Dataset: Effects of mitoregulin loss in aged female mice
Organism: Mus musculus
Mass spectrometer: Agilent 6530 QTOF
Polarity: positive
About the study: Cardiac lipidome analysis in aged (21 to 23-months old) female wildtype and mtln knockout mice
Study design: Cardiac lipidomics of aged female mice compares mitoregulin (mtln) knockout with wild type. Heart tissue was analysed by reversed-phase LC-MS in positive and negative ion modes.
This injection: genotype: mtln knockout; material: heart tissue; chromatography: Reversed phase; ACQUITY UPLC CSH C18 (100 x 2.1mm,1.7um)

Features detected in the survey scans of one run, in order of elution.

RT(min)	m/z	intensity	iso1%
1.14	353.089	2.3e3	-
1.15	491.289	2.2e4	68
1.15	627.387	1.8e4	37
1.15	540.862	1.4e4	47
1.15	334.481	1.4e4	-
1.15	364.190	1.3e4	25
1.15	460.647	1.1e4	56
1.15	689.965	8.7e3	90
1.15	447.789	7.1e3	61
1.15	981.567	5.4e3	68
1.15	314.201	5.3e3	-
1.15	440.799	5.2e3	-
1.15	727.422	3.6e3	82
1.15	616.334	2.9e3	-
1.15	664.386	2.2e3	-
1.15	642.850	2.1e3	-
1.15	518.851	1.9e3	-
1.16	570.826	1.8e4	65
1.16	797.533	1.2e4	-
1.16	225.194	2.8e3	-
1.17	537.259	2.0e4	36
1.17	662.406	8.7e3	78
1.17	345.220	2.5e3	-
1.17	669.958	2.4e3	-
1.17	368.348	2.3e3	-
1.18	547.285	2.5e4	-
1.18	462.272	7.9e3	-
1.18	656.291	2.4e3	-
1.19	362.226	8.3e3	-
1.19	677.326	2.3e3	-
1.21	633.300	4.5e3	41
1.21	580.359	3.0e3	-
1.21	593.272	1.8e3	-
1.21	1323.802	1.7e3	-
1.22	277.102	7.4e3	-
1.22	1140.641	6.8e3	64
1.22	127.039	5.1e3	-
1.22	368.279	3.7e3	-
1.22	285.289	2.8e3	-
1.22	709.306	2.7e3	51
1.22	581.372	2.5e3	-
1.23	279.123	5.2e3	-
1.23	1334.892	5.1e3	82
1.23	530.344	4.4e3	-
1.23	896.575	2.2e3	-
1.23	855.421	1.7e3	-
1.24	135.080	2.1e4	13
1.24	483.251	6.4e3	-
1.24	1079.709	4.9e3	-
1.24	835.425	4.0e3	57
1.24	269.110	3.7e3	-
1.24	283.161	3.1e3	-
1.24	531.280	2.5e3	-
1.24	147.065	2.4e3	-
1.24	691.290	1.9e3	-
1.25	367.104	8.8e3	24
1.25	476.269	7.0e3	-
1.25	372.289	3.3e3	-
1.25	486.287	3.2e3	-
1.25	145.049	2.0e3	-
1.27	250.118	2.1e4	-
1.27	332.873	5.7e3	65
1.27	344.275	5.6e3	28
1.27	664.327	4.8e3	49
1.27	363.252	3.8e3	-
1.27	531.344	2.0e3	-
1.28	459.250	1.3e4	-
1.28	1309.787	5.4e3	77
1.28	1080.713	3.5e3	-
1.28	251.125	3.1e3	-
1.28	374.258	3.0e3	-
1.28	681.356	2.9e3	-
1.29	797.505	1.4e4	-
1.29	532.322	1.4e4	25
1.29	894.568	7.1e3	57
1.29	477.274	2.2e3	-
1.29	170.056	1.7e3	-
1.30	515.320	1.6e4	-
1.30	796.989	1.3e4	49
1.30	288.289	8.8e3	-
1.30	256.223	2.9e3	-
1.30	431.966	2.1e3	-
1.30	774.977	1.9e3	96
1.31	448.282	4.8e3	29
1.31	661.386	3.0e3	-
1.31	398.999	2.2e3	-
1.32	345.226	2.2e3	-
1.32	699.401	1.9e3	-
1.34	531.662	1.3e4	104
1.34	727.438	2.7e3	-
1.34	532.665	2.6e3	-
1.34	819.003	2.0e3	-
1.34	377.263	1.8e3	-
1.35	409.342	4.8e3	-
1.35	750.526	3.8e3	53
1.35	451.279	2.0e3	-
1.35	250.848	1.9e3	-
1.36	1448.923	1.1e4	82
1.36	528.305	3.0e3	-
1.36	860.460	1.9e3	-
1.36	289.293	1.9e3	-
1.36	251.181	1.8e3	-
1.36	724.471	1.8e3	-
1.37	446.279	2.1e4	-
1.37	930.545	2.6e3	59
1.37	402.228	2.2e3	-
1.37	443.208	2.1e3	-
1.38	702.955	1.7e4	81
1.38	429.228	1.0e4	-
1.38	447.259	6.7e3	-
1.38	541.853	2.2e3	-
1.38	421.229	2.1e3	-
1.38	300.131	1.7e3	-
1.40	647.370	1.4e4	34
1.40	363.242	1.4e4	-
1.40	465.778	5.7e3	62
1.40	743.457	3.4e3	-
1.40	351.978	3.1e3	-
1.40	745.435	2.3e3	-
1.40	385.202	2.0e3	-
1.41	468.973	1.6e4	85
1.41	331.216	8.4e3	31
1.41	262.840	5.2e3	64
1.41	353.754	4.1e3	50
1.41	830.529	3.1e3	60
1.41	363.746	2.6e3	-
1.41	557.860	1.9e3	-
1.42	362.988	1.3e4	43
1.42	371.743	1.1e4	55
1.42	742.475	5.4e3	-
1.42	744.464	3.0e3	-
1.42	324.190	3.0e3	-
1.42	323.724	2.2e3	-
1.42	636.388	1.8e3	-
1.43	372.742	5.0e3	48
1.43	600.263	3.0e3	-
1.43	381.222	2.9e3	-
1.43	361.246	1.7e3	-
1.44	245.111	2.0e4	19
1.44	370.295	1.8e4	25
1.44	457.223	6.3e3	-
1.44	544.327	4.9e3	-
1.44	283.171	4.0e3	-
1.44	352.237	3.0e3	-
1.44	676.424	2.3e3	80
1.44	596.404	2.1e3	72
1.44	335.133	2.1e3	-
1.44	358.264	2.0e3	-
1.44	422.256	1.9e3	92
1.44	196.127	1.7e3	-
1.46	755.469	2.4e4	44
1.46	474.264	2.0e4	-
1.46	632.879	1.5e4	88
1.46	378.239	8.0e3	47
1.46	283.129	4.4e3	-
1.47	478.223	3.7e3	-
1.47	574.369	3.5e3	59
1.47	534.835	3.4e3	73
1.47	345.232	2.0e3	-
1.47	518.852	1.8e3	-
1.48	616.349	3.1e3	53
1.48	1207.793	3.0e3	60
1.48	421.222	2.3e3	-
1.48	516.987	1.9e3	-
1.48	630.384	1.8e3	-
1.49	423.358	1.2e4	34
1.49	298.201	1.1e4	21
1.49	444.257	3.0e3	-
1.50	994.585	1.1e4	61
1.50	498.311	1.1e4	-
1.50	475.278	9.9e3	52
1.50	403.271	8.8e3	71
1.50	911.567	3.3e3	-
1.50	612.884	2.5e3	-
1.50	240.151	1.8e3	-
1.51	497.797	1.4e4	-
1.51	279.115	2.1e3	-
1.53	456.289	5.3e3	-
1.53	582.386	3.9e3	67
1.53	603.055	1.9e3	-
1.53	541.859	1.8e3	-
1.53	278.246	1.7e3	-
1.54	812.423	9.9e3	52
1.54	458.227	4.7e3	-
1.54	265.079	3.7e3	-
1.54	580.012	1.8e3	-
1.55	352.317	2.1e3	-
1.56	396.311	2.0e4	28
1.56	372.237	2.5e3	-
1.57	339.153	3.4e3	-
1.57	542.337	2.5e3	-
1.59	910.563	6.0e3	-
1.59	590.381	4.1e3	45
1.60	266.150	1.4e4	19
1.60	528.319	1.9e3	-
1.61	588.045	9.2e3	99
1.61	441.289	4.7e3	-
1.61	313.082	3.2e3	-
1.61	210.086	2.6e3	-
1.61	284.179	1.7e3	-
